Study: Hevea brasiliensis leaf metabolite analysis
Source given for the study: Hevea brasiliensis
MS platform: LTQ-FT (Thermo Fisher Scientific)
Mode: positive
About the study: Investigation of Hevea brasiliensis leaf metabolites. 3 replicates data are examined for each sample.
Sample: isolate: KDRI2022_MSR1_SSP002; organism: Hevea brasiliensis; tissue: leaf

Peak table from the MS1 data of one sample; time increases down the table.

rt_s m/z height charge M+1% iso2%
382 667.199 5.7e3 - - -
384 509.148 2.9e4 - - -
384 671.201 2.1e4 - - -
384 381.076 1.9e4 - - -
384 666.246 1.7e4 1 37 -
384 347.095 1.7e4 - - -
384 272.112 1.5e4 - - -
384 343.116 1.5e4 - - -
384 846.309 1.5e4 - - -
384 342.132 1.4e4 - - -
384 705.185 1.4e4 - - -
384 351.127 1.1e4 - - -
384 1008.363 9.6e3 - - -
384 684.225 8.1e3 - - -
384 1170.416 6.6e3 - - -
384 525.122 6.1e3 - - -
384 309.991 5.8e3 - - -
384 723.161 5.6e3 - - -
386 255.096 2.3e4 - - -
386 255.093 2.1e4 - - -
386 342.137 1.1e4 - - -
386 504.186 8.7e3 - - -
386 487.150 7.6e3 - - -
386 504.176 7.5e3 - - -
386 1193.381 7.2e3 - - -
386 1013.317 7.0e3 - - -
387 1386.498 3.3e4 1 68 32
387 684.245 8.0e3 - - -
387 311.995 7.8e3 - - -
387 383.078 7.6e3 - - -
387 361.158 5.6e3 - - -
387 381.085 5.3e3 - - -
389 533.219 1.7e4 - - -
389 526.180 1.3e4 - - -
391 792.338 1.7e4 - - -
391 353.602 1.2e4 - - -
391 1065.313 1.1e4 - - -
391 548.142 5.9e3 - - -
393 1046.331 2.9e4 2 79 -
393 245.073 2.3e4 - - -
